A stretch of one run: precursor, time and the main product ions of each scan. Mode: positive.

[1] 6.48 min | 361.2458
-----
344.223[1.00]
103.026[0.70]
291.192[0.55]
273.142[0.55]
241.216[0.44]
119.087[0.30]
284.155[0.28]
289.184[0.28]
123.014[0.28]
345.175[0.27]
268.301[0.27]
359.264[0.25]
157.046[0.23]
170.165[0.23]
217.143[0.23]
285.249[0.22]
159.026[0.22]
309.011[0.22]
120.957[0.21]
246.228[0.20]
343.258[0.19]
274.145[0.18]
104.996[0.17]
345.233[0.12]
359.184[0.07]
-----

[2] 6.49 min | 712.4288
-----
369.205[1.00]
366.213[0.15]
312.169[0.12]
370.209[0.11]
347.224[0.09]
371.164[0.08]
281.223[0.06]
318.133[0.06]
367.217[0.05]
413.227[0.05]
385.135[0.05]
129.000[0.05]
448.136[0.05]
170.940[0.05]
354.262[0.05]
322.246[0.04]
668.248[0.04]
255.158[0.04]
375.106[0.04]
623.015[0.04]
371.206[0.04]
667.056[0.04]
412.087[0.04]
375.243[0.03]
417.231[0.03]
564.232[0.03]
372.745[0.03]
193.108[0.03]
-----

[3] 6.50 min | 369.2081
-----
369.204[1.00]
327.196[0.18]
83.087[0.16]
332.291[0.14]
249.109[0.13]
304.850[0.12]
314.192[0.12]
111.114[0.11]
312.164[0.10]
263.196[0.09]
341.183[0.08]
218.198[0.08]
346.191[0.08]
315.274[0.08]
327.082[0.08]
271.134[0.08]
337.199[0.07]
367.313[0.06]
241.229[0.05]
357.235[0.03]
-----

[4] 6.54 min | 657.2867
-----
454.240[1.00]
286.058[0.42]
455.247[0.28]
655.328[0.27]
339.154[0.09]
380.284[0.08]
268.044[0.08]
102.027[0.06]
620.193[0.06]
181.969[0.06]
329.208[0.05]
284.151[0.05]
601.642[0.05]
287.072[0.05]
487.082[0.05]
214.013[0.05]
349.183[0.05]
214.040[0.05]
395.205[0.05]
161.095[0.05]
240.050[0.05]
281.243[0.05]
613.356[0.05]
462.186[0.05]
577.092[0.04]
378.192[0.04]
385.267[0.04]
251.020[0.04]
-----

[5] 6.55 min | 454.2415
-----
369.163[1.00]
351.152[0.59]
454.245[0.47]
392.173[0.36]
85.096[0.31]
288.134[0.31]
319.756[0.30]
333.141[0.27]
253.180[0.26]
145.097[0.25]
227.125[0.25]
254.937[0.22]
370.175[0.22]
293.164[0.21]
287.063[0.21]
339.159[0.21]
428.195[0.21]
213.019[0.21]
221.159[0.21]
141.077[0.19]
374.173[0.18]
387.173[0.17]
301.213[0.17]
387.285[0.17]
277.038[0.16]
212.020[0.15]
377.262[0.15]
447.158[0.13]
-----

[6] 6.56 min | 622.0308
-----
622.026[1.00]
321.244[0.39]
540.007[0.12]
352.950[0.06]
227.921[0.05]
619.446[0.05]
309.957[0.05]
323.190[0.05]
228.906[0.04]
290.936[0.04]
415.979[0.04]
455.994[0.04]
441.225[0.04]
475.988[0.04]
331.143[0.04]
367.175[0.04]
292.200[0.04]
269.936[0.04]
413.985[0.03]
560.003[0.03]
258.119[0.03]
333.957[0.03]
321.344[0.03]
398.965[0.03]
139.034[0.03]
559.372[0.03]
191.948[0.03]
540.976[0.03]
-----

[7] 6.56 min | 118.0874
-----
118.087[1.00]
-----

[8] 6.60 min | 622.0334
-----
622.029[1.00]
321.240[0.33]
219.144[0.27]
619.435[0.19]
539.999[0.18]
323.216[0.14]
341.214[0.12]
439.307[0.12]
455.989[0.11]
248.917[0.11]
393.979[0.10]
579.498[0.08]
477.210[0.08]
257.996[0.08]
381.133[0.07]
334.000[0.07]
547.992[0.07]
399.211[0.07]
393.933[0.06]
240.038[0.06]
539.962[0.06]
396.269[0.06]
176.056[0.06]
355.209[0.06]
475.995[0.06]
322.242[0.06]
448.341[0.06]
620.355[0.06]
-----

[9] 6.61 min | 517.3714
-----
517.371[1.00]
438.371[0.04]
515.351[0.03]
473.200[0.03]
431.178[0.03]
212.209[0.02]
219.168[0.02]
173.017[0.02]
291.188[0.02]
484.113[0.02]
187.023[0.02]
477.102[0.02]
515.311[0.02]
514.975[0.02]
313.152[0.02]
304.966[0.02]
419.095[0.02]
301.135[0.01]
460.303[0.01]
328.310[0.01]
515.019[0.01]
397.260[0.01]
500.359[0.01]
341.219[0.01]
498.711[0.01]
453.233[0.01]
361.250[0.01]
496.325[0.01]
-----

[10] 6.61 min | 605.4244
-----
605.420[1.00]
341.213[0.25]
297.223[0.10]
305.244[0.10]
321.255[0.10]
322.248[0.09]
219.078[0.08]
220.006[0.08]
294.189[0.08]
561.334[0.07]
459.983[0.07]
375.267[0.06]
602.466[0.06]
562.032[0.05]
523.301[0.05]
521.263[0.05]
547.317[0.05]
409.219[0.05]
555.092[0.05]
543.252[0.05]
310.201[0.04]
384.801[0.03]
535.867[0.03]
306.271[0.03]
-----

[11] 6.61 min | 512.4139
-----
495.389[1.00]
512.413[0.86]
267.192[0.50]
321.237[0.44]
496.381[0.44]
327.194[0.35]
127.142[0.32]
257.245[0.28]
266.229[0.27]
271.186[0.27]
133.088[0.27]
510.401[0.26]
336.964[0.25]
289.988[0.22]
323.263[0.22]
215.134[0.20]
342.209[0.20]
219.228[0.19]
282.183[0.18]
271.052[0.18]
255.962[0.18]
301.269[0.18]
198.009[0.17]
211.146[0.17]
294.042[0.17]
273.069[0.16]
211.033[0.16]
476.085[0.16]
-----

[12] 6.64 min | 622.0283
-----
622.026[1.00]
321.242[0.43]
540.013[0.14]
322.244[0.14]
619.442[0.13]
479.181[0.07]
291.934[0.06]
322.276[0.05]
438.164[0.05]
237.128[0.05]
248.911[0.05]
559.016[0.04]
620.439[0.04]
558.017[0.04]
163.963[0.04]
521.287[0.04]
432.079[0.04]
224.919[0.04]
310.067[0.04]
578.159[0.04]
393.960[0.04]
413.002[0.04]
578.334[0.04]
360.188[0.04]
411.126[0.04]
619.331[0.04]
341.212[0.03]
415.977[0.03]
-----

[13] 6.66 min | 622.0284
-----
622.027[1.00]
619.312[0.18]
619.433[0.14]
620.444[0.12]
281.210[0.10]
186.970[0.09]
339.182[0.09]
540.006[0.08]
227.930[0.07]
573.380[0.07]
291.942[0.07]
365.223[0.06]
229.954[0.06]
360.173[0.06]
285.180[0.05]
439.092[0.05]
499.363[0.05]
620.313[0.05]
285.096[0.05]
270.981[0.05]
558.996[0.05]
425.230[0.05]
363.294[0.05]
351.974[0.04]
166.956[0.04]
570.334[0.04]
573.424[0.04]
393.994[0.04]
-----

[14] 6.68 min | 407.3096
-----
407.314[1.00]
264.269[0.50]
357.193[0.47]
128.982[0.29]
387.221[0.27]
207.025[0.27]
241.147[0.24]
85.102[0.24]
183.016[0.23]
113.135[0.23]
192.999[0.22]
165.944[0.21]
289.176[0.21]
188.993[0.20]
376.026[0.18]
297.174[0.16]
184.079[0.16]
255.156[0.16]
100.981[0.15]
315.182[0.15]
307.229[0.15]
346.181[0.15]
133.032[0.14]
371.301[0.14]
80.947[0.14]
203.086[0.14]
273.173[0.13]
277.081[0.13]
-----

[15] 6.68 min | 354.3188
-----
331.302[1.00]
354.321[0.82]
332.309[0.50]
118.077[0.45]
291.243[0.39]
313.290[0.39]
326.106[0.36]
351.365[0.33]
308.167[0.29]
147.085[0.28]
182.931[0.27]
99.065[0.26]
338.275[0.26]
294.227[0.26]
117.076[0.25]
267.248[0.23]
205.921[0.22]
331.196[0.20]
337.296[0.20]
295.287[0.18]
319.305[0.16]
352.194[0.15]
319.921[0.05]
-----

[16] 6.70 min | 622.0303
-----
622.033[1.00]
619.437[0.37]
620.443[0.14]
540.003[0.11]
393.968[0.10]
475.994[0.09]
363.266[0.07]
225.937[0.07]
361.262[0.06]
322.236[0.06]
619.329[0.06]
384.776[0.06]
331.959[0.06]
250.171[0.05]
307.911[0.05]
265.012[0.05]
337.230[0.05]
269.952[0.05]
228.116[0.05]
558.032[0.05]
539.371[0.04]
287.942[0.04]
336.967[0.04]
362.152[0.04]
365.287[0.04]
351.957[0.04]
229.982[0.04]
246.914[0.04]
-----

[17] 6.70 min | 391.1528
-----
391.151[1.00]
177.091[0.49]
156.137[0.45]
207.105[0.21]
355.284[0.19]
113.143[0.17]
198.977[0.17]
230.157[0.14]
283.157[0.13]
182.933[0.10]
345.312[0.10]
203.975[0.10]
349.129[0.10]
163.103[0.10]
226.171[0.10]
270.196[0.10]
348.245[0.10]
256.983[0.09]
375.322[0.09]
161.926[0.09]
273.169[0.09]
284.147[0.09]
352.125[0.08]
255.024[0.08]
389.246[0.08]
351.124[0.08]
361.211[0.07]
164.101[0.07]
-----

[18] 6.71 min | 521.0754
-----
521.070[1.00]
223.016[0.17]
101.070[0.17]
483.093[0.16]
217.163[0.15]
154.061[0.15]
120.993[0.14]
505.354[0.14]
176.095[0.14]
519.408[0.14]
337.208[0.13]
339.246[0.12]
407.303[0.12]
215.090[0.11]
233.126[0.11]
410.808[0.11]
425.412[0.11]
342.320[0.11]
485.090[0.10]
519.255[0.10]
284.902[0.10]
405.026[0.10]
422.041[0.10]
261.181[0.09]
264.197[0.09]
321.178[0.09]
281.211[0.09]
392.115[0.08]
-----

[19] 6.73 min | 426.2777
-----
426.282[1.00]
240.087[0.14]
328.292[0.11]
114.089[0.10]
255.121[0.09]
187.075[0.09]
258.082[0.09]
199.061[0.09]
341.230[0.08]
397.821[0.08]
409.332[0.08]
335.238[0.08]
281.131[0.08]
391.229[0.08]
230.965[0.07]
386.047[0.07]
367.286[0.07]
238.927[0.06]
319.227[0.06]
383.134[0.06]
424.262[0.05]
393.357[0.05]
347.115[0.05]
422.187[0.05]
302.264[0.01]
-----

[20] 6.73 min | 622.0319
-----
622.030[1.00]
343.189[0.61]
344.192[0.22]
619.444[0.19]
302.247[0.14]
351.962[0.10]
393.978[0.10]
477.990[0.08]
254.926[0.07]
619.539[0.06]
314.981[0.06]
216.921[0.06]
540.000[0.06]
272.930[0.06]
541.034[0.06]
345.208[0.05]
305.263[0.05]
194.094[0.05]
301.134[0.05]
558.025[0.05]
620.447[0.05]
342.924[0.05]
291.948[0.05]
321.097[0.05]
307.950[0.05]
228.902[0.04]
269.935[0.04]
291.188[0.04]
-----

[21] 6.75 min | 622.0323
-----
622.026[1.00]
343.191[0.51]
619.432[0.16]
302.250[0.10]
344.195[0.08]
540.004[0.07]
303.246[0.06]
413.957[0.05]
491.183[0.04]
342.211[0.04]
558.016[0.04]
272.936[0.04]
302.222[0.04]
243.940[0.04]
321.227[0.04]
321.007[0.04]
415.981[0.04]
366.230[0.03]
402.153[0.03]
414.786[0.03]
308.762[0.03]
332.956[0.03]
617.127[0.03]
579.440[0.03]
288.990[0.03]
339.207[0.03]
494.002[0.03]
495.379[0.03]
-----

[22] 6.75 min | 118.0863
-----
118.087[1.00]
91.053[0.05]
-----

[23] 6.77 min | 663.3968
-----
343.190[1.00]
344.192[0.24]
341.186[0.14]
345.190[0.12]
342.172[0.08]
340.198[0.08]
431.259[0.07]
205.119[0.07]
135.078[0.06]
643.045[0.06]
627.319[0.06]
661.450[0.05]
277.222[0.05]
235.080[0.05]
343.246[0.04]
184.071[0.04]
639.360[0.04]
308.113[0.04]
161.959[0.04]
453.940[0.04]
432.130[0.04]
566.143[0.04]
660.076[0.04]
339.198[0.04]
327.270[0.04]
353.231[0.04]
214.997[0.03]
384.222[0.03]
-----

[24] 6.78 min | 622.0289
-----
622.027[1.00]
321.242[0.14]
540.000[0.14]
343.198[0.12]
207.096[0.07]
619.441[0.06]
203.132[0.06]
228.120[0.06]
168.002[0.05]
245.142[0.05]
344.200[0.05]
558.035[0.05]
274.877[0.05]
416.154[0.05]
413.979[0.05]
510.171[0.05]
254.924[0.05]
351.953[0.04]
269.941[0.04]
227.932[0.04]
339.202[0.04]
365.208[0.04]
287.956[0.04]
239.174[0.04]
404.221[0.04]
293.026[0.04]
335.226[0.04]
363.153[0.04]
-----

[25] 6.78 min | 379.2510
-----
175.041[1.00]
193.052[0.48]
103.024[0.30]
361.243[0.21]
192.033[0.13]
177.037[0.12]
362.239[0.10]
297.178[0.07]
195.100[0.06]
339.232[0.06]
77.021[0.06]
104.026[0.06]
193.086[0.06]
361.299[0.05]
322.006[0.05]
210.095[0.05]
377.278[0.05]
363.864[0.05]
155.008[0.05]
195.131[0.05]
93.071[0.05]
119.088[0.04]
377.319[0.04]
101.075[0.04]
176.044[0.04]
259.157[0.04]
377.232[0.04]
331.220[0.04]
-----

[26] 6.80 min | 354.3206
-----
354.319[1.00]
331.296[0.71]
334.290[0.28]
313.297[0.27]
335.298[0.25]
171.069[0.25]
180.111[0.21]
217.055[0.20]
191.185[0.19]
99.059[0.18]
317.215[0.18]
101.040[0.18]
226.208[0.16]
169.132[0.16]
325.163[0.15]
323.207[0.14]
197.187[0.13]
267.209[0.12]
332.307[0.12]
266.946[0.12]
299.278[0.12]
332.209[0.12]
311.279[0.11]
312.166[0.11]
314.298[0.11]
295.215[0.07]
113.075[0.06]
179.140[0.05]
-----

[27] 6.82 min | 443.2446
-----
443.242[1.00]
385.193[0.12]
97.102[0.05]
441.291[0.04]
85.098[0.04]
195.070[0.04]
419.167[0.04]
231.155[0.04]
386.206[0.04]
407.384[0.04]
437.946[0.04]
183.133[0.04]
409.371[0.04]
257.130[0.03]
427.314[0.03]
312.297[0.03]
271.024[0.03]
287.134[0.03]
441.221[0.03]
441.336[0.03]
401.234[0.03]
411.303[0.03]
233.015[0.03]
385.270[0.02]
367.244[0.02]
359.947[0.02]
213.132[0.02]
-----

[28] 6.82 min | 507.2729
-----
507.276[1.00]
226.108[0.14]
89.087[0.13]
422.253[0.12]
172.048[0.11]
125.097[0.10]
469.156[0.10]
279.156[0.10]
467.157[0.08]
487.342[0.08]
322.088[0.08]
359.173[0.08]
471.265[0.08]
239.119[0.07]
504.467[0.07]
341.152[0.07]
320.228[0.07]
487.272[0.07]
455.380[0.07]
237.143[0.06]
129.032[0.05]
401.222[0.05]
451.154[0.05]
175.134[0.04]
379.220[0.03]
417.257[0.03]
-----

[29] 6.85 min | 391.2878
-----
373.273[1.00]
120.996[0.77]
207.095[0.38]
177.084[0.33]
209.048[0.32]
289.184[0.29]
283.155[0.28]
291.201[0.28]
377.233[0.28]
119.016[0.25]
97.103[0.21]
102.971[0.19]
90.974[0.17]
139.010[0.17]
307.196[0.17]
195.194[0.16]
295.049[0.15]
184.971[0.15]
387.148[0.14]
135.055[0.14]
360.206[0.12]
224.069[0.12]
359.203[0.11]
115.059[0.09]
369.859[0.09]
149.019[0.08]
167.178[0.08]
389.243[0.07]
-----

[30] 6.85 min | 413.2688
-----
413.271[1.00]
386.233[0.30]
202.055[0.08]
115.077[0.07]
184.078[0.07]
186.058[0.06]
228.057[0.06]
411.386[0.06]
149.128[0.06]
354.184[0.06]
340.226[0.06]
171.122[0.05]
217.110[0.05]
201.034[0.05]
303.132[0.05]
200.035[0.05]
411.241[0.05]
117.997[0.05]
246.059[0.05]
369.215[0.05]
372.746[0.05]
411.352[0.05]
205.132[0.04]
378.164[0.04]
395.220[0.04]
357.296[0.04]
123.119[0.04]
245.051[0.04]
-----

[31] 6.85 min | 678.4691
-----
399.217[1.00]
401.221[0.20]
400.217[0.17]
301.171[0.08]
363.234[0.07]
580.459[0.07]
242.843[0.06]
374.968[0.06]
399.356[0.05]
296.308[0.05]
261.214[0.05]
331.220[0.05]
424.908[0.05]
302.241[0.05]
353.116[0.05]
468.224[0.04]
520.372[0.04]
300.030[0.04]
678.462[0.04]
406.833[0.04]
291.237[0.04]
621.426[0.04]
643.097[0.04]
417.207[0.04]
188.948[0.03]
644.294[0.03]
395.408[0.03]
490.010[0.03]
-----

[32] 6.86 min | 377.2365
-----
191.040[1.00]
119.016[0.93]
139.006[0.87]
120.994[0.60]
307.192[0.28]
140.009[0.21]
102.983[0.19]
320.222[0.11]
308.195[0.10]
90.060[0.10]
196.129[0.09]
175.095[0.09]
120.013[0.08]
111.113[0.08]
97.102[0.08]
336.854[0.08]
193.041[0.07]
315.169[0.07]
375.246[0.07]
375.278[0.07]
89.052[0.07]
307.163[0.06]
317.209[0.06]
333.238[0.06]
209.039[0.06]
89.005[0.06]
365.195[0.06]
208.105[0.05]
-----

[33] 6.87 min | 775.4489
-----
399.215[1.00]
400.225[0.37]
255.245[0.24]
519.241[0.21]
409.249[0.19]
242.928[0.14]
149.056[0.14]
478.354[0.13]
695.216[0.12]
367.247[0.12]
155.153[0.12]
449.955[0.11]
184.076[0.11]
230.903[0.11]
410.216[0.11]
269.190[0.11]
217.155[0.10]
377.238[0.10]
417.214[0.10]
694.004[0.10]
199.142[0.10]
742.211[0.10]
317.940[0.10]
430.149[0.10]
355.228[0.09]
402.209[0.09]
639.337[0.09]
406.983[0.09]
-----

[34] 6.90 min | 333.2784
-----
333.274[1.00]
149.025[0.13]
151.095[0.10]
101.060[0.05]
165.081[0.05]
147.012[0.05]
315.252[0.05]
245.839[0.04]
273.075[0.04]
249.179[0.04]
331.326[0.04]
309.916[0.04]
306.211[0.03]
251.036[0.03]
293.207[0.03]
297.240[0.03]
167.036[0.02]
309.201[0.02]
313.906[0.01]
-----

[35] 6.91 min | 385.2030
-----
385.203[1.00]
267.165[0.08]
285.177[0.06]
369.263[0.06]
153.098[0.06]
149.099[0.05]
194.024[0.05]
383.289[0.05]
252.234[0.05]
268.169[0.04]
277.706[0.04]
302.240[0.04]
293.229[0.04]
383.222[0.04]
198.223[0.04]
167.032[0.03]
294.153[0.03]
148.984[0.03]
179.153[0.03]
123.115[0.03]
303.191[0.02]
358.216[0.02]
341.253[0.02]
382.828[0.02]
383.335[0.02]
294.779[0.01]
255.115[0.01]
151.079[0.01]
-----

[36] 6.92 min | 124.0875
-----
124.088[1.00]
123.042[0.13]
124.033[0.11]
-----

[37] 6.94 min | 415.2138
-----
415.213[1.00]
175.039[0.04]
156.144[0.03]
279.281[0.03]
184.076[0.03]
100.076[0.03]
312.216[0.03]
311.285[0.03]
413.363[0.02]
130.159[0.02]
120.993[0.02]
208.967[0.02]
380.198[0.02]
145.026[0.02]
257.195[0.02]
225.038[0.02]
399.259[0.02]
397.274[0.02]
355.278[0.02]
357.207[0.01]
413.236[0.01]
326.191[0.01]
329.175[0.01]
331.174[0.01]
358.210[0.01]
135.010[0.01]
-----

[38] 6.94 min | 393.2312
-----
135.012[1.00]
120.996[0.81]
207.033[0.67]
225.041[0.56]
193.015[0.53]
102.984[0.22]
289.185[0.20]
285.174[0.14]
307.198[0.14]
97.100[0.14]
177.086[0.13]
137.006[0.13]
195.124[0.13]
269.149[0.11]
209.190[0.11]
122.991[0.11]
359.203[0.10]
226.044[0.10]
377.318[0.10]
101.061[0.10]
361.196[0.10]
184.081[0.10]
329.142[0.10]
308.197[0.09]
99.115[0.08]
153.026[0.08]
283.157[0.08]
344.270[0.08]
-----

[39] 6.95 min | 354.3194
-----
331.302[1.00]
313.291[0.43]
335.300[0.41]
332.302[0.34]
113.136[0.33]
114.078[0.33]
314.300[0.32]
109.090[0.24]
325.244[0.24]
270.236[0.22]
336.325[0.22]
352.316[0.22]
243.212[0.21]
167.033[0.21]
195.131[0.20]
285.257[0.19]
111.126[0.19]
141.109[0.19]
298.253[0.19]
317.280[0.18]
222.197[0.17]
169.060[0.17]
289.281[0.17]
168.094[0.16]
274.115[0.16]
187.985[0.16]
130.069[0.15]
337.296[0.14]
-----

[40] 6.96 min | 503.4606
-----
503.458[1.00]
430.362[0.16]
431.367[0.10]
123.115[0.08]
501.359[0.07]
385.278[0.05]
83.079[0.05]
95.085[0.05]
364.322[0.05]
267.097[0.04]
487.262[0.04]
222.160[0.04]
445.278[0.03]
471.355[0.03]
421.187[0.03]
501.277[0.03]
415.234[0.03]
484.482[0.03]
162.053[0.03]
450.270[0.03]
501.442[0.03]
402.362[0.03]
397.230[0.03]
301.283[0.03]
307.194[0.03]
430.664[0.03]
239.107[0.03]
179.141[0.02]
-----

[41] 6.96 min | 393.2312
-----
207.032[1.00]
120.994[0.97]
135.016[0.88]
102.985[0.54]
184.073[0.46]
377.331[0.41]
225.046[0.35]
177.057[0.32]
283.150[0.30]
136.013[0.30]
207.098[0.28]
104.999[0.26]
193.194[0.25]
363.223[0.24]
150.135[0.22]
284.153[0.20]
114.091[0.20]
232.105[0.19]
289.182[0.18]
353.290[0.18]
285.154[0.18]
264.270[0.15]
390.847[0.15]
167.181[0.15]
359.186[0.14]
293.167[0.11]
391.274[0.11]
305.242[0.11]
-----

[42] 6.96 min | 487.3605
-----
487.360[1.00]
304.020[0.08]
485.256[0.07]
402.276[0.07]
277.144[0.07]
216.118[0.07]
261.130[0.06]
485.286[0.06]
233.150[0.06]
312.166[0.06]
459.278[0.06]
485.207[0.05]
393.293[0.05]
369.277[0.05]
245.121[0.05]
399.218[0.05]
446.968[0.05]
341.247[0.04]
462.921[0.04]
318.231[0.04]
334.922[0.04]
209.109[0.04]
285.006[0.04]
412.933[0.04]
245.013[0.04]
465.238[0.04]
300.074[0.03]
471.345[0.03]
-----

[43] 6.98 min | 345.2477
-----
120.995[1.00]
121.031[0.23]
115.961[0.21]
325.261[0.21]
167.174[0.20]
234.230[0.20]
111.115[0.18]
269.086[0.18]
87.028[0.18]
164.077[0.18]
102.984[0.17]
113.136[0.16]
122.987[0.16]
169.198[0.16]
103.982[0.15]
127.075[0.15]
191.950[0.15]
183.171[0.15]
327.406[0.15]
291.195[0.14]
159.048[0.14]
315.898[0.14]
299.291[0.11]
109.099[0.10]
135.114[0.10]
306.263[0.10]
339.958[0.09]
268.040[0.08]
-----

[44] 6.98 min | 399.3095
-----
399.309[1.00]
184.071[0.13]
257.140[0.12]
308.219[0.11]
229.923[0.11]
357.238[0.10]
346.668[0.09]
397.262[0.09]
325.216[0.08]
311.184[0.08]
234.025[0.07]
242.071[0.06]
338.334[0.06]
309.308[0.06]
335.815[0.06]
379.303[0.06]
365.309[0.05]
269.331[0.03]
265.139[0.03]
359.254[0.02]
328.372[0.02]
-----

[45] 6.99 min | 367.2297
-----
367.230[1.00]
312.170[0.15]
350.300[0.08]
320.117[0.07]
309.271[0.05]
153.132[0.05]
207.965[0.05]
177.089[0.04]
213.054[0.04]
225.222[0.04]
260.163[0.04]
347.340[0.04]
330.291[0.04]
313.162[0.04]
189.009[0.04]
365.205[0.04]
273.959[0.03]
-----

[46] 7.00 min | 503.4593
-----
503.457[1.00]
431.377[0.11]
430.367[0.10]
123.113[0.08]
143.015[0.06]
122.991[0.06]
379.158[0.05]
184.072[0.05]
229.148[0.05]
292.215[0.05]
296.129[0.05]
381.176[0.05]
193.085[0.05]
323.183[0.05]
415.187[0.04]
449.258[0.04]
501.244[0.04]
123.093[0.04]
173.080[0.04]
179.178[0.04]
319.081[0.04]
443.128[0.04]
434.948[0.04]
275.220[0.04]
500.284[0.04]
403.262[0.04]
138.072[0.03]
149.055[0.03]
-----

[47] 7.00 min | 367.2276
-----
367.230[1.00]
312.173[0.58]
313.184[0.32]
132.098[0.23]
349.269[0.22]
310.285[0.18]
252.016[0.18]
365.230[0.15]
343.000[0.15]
230.930[0.15]
347.226[0.13]
345.015[0.13]
365.201[0.11]
363.220[0.08]
363.135[0.05]
190.074[0.05]
-----

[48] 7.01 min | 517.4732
-----
517.471[1.00]
515.461[0.50]
443.377[0.12]
378.327[0.12]
379.344[0.10]
442.372[0.10]
166.088[0.10]
479.202[0.10]
444.375[0.09]
283.220[0.09]
197.081[0.08]
252.201[0.08]
378.366[0.07]
134.091[0.07]
476.226[0.07]
167.091[0.07]
445.376[0.07]
123.114[0.07]
515.283[0.06]
239.094[0.06]
181.087[0.06]
163.152[0.06]
310.851[0.06]
279.301[0.06]
425.321[0.06]
97.096[0.06]
335.140[0.06]
332.300[0.06]
-----

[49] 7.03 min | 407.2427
-----
184.074[1.00]
407.239[0.82]
264.266[0.19]
177.055[0.18]
302.164[0.18]
405.278[0.17]
120.993[0.17]
293.823[0.16]
291.230[0.15]
296.129[0.15]
184.135[0.14]
303.259[0.12]
405.341[0.12]
259.152[0.12]
154.999[0.11]
275.187[0.09]
307.269[0.09]
369.405[0.08]
309.172[0.07]
383.239[0.07]
200.796[0.06]
347.292[0.06]
369.928[0.03]
-----

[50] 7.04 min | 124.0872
-----
124.086[1.00]
95.049[0.04]
-----

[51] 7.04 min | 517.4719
-----
517.470[1.00]
515.457[0.65]
444.382[0.21]
123.115[0.20]
442.369[0.15]
515.348[0.13]
378.340[0.11]
254.203[0.11]
174.113[0.11]
265.128[0.10]
165.085[0.10]
343.264[0.09]
249.187[0.09]
263.237[0.09]
266.147[0.09]
343.187[0.09]
479.041[0.09]
203.028[0.09]
335.217[0.09]
376.308[0.08]
459.280[0.08]
123.080[0.07]
166.053[0.07]
268.966[0.07]
107.090[0.07]
277.211[0.06]
355.106[0.06]
445.390[0.06]
-----

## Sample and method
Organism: Homo sapiens
Acquired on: maXis
Study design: Saliva from children with severe dental caries and caries-free children was profiled by untargeted LC-MS/MS to check whether small-molecule profiles differ with oral health status. The results were compared with biosynthetic gene clusters predicted from oral metagenomes.
Sample: extract: methanol-water (4:1); method: C18 reverse phase, ESI positive, maXis; clinical group: severe dental caries; dentition stage: Mixed; material: saliva
Title: Children Saliva
Tags: Saliva Childhood Caries Health
Accession: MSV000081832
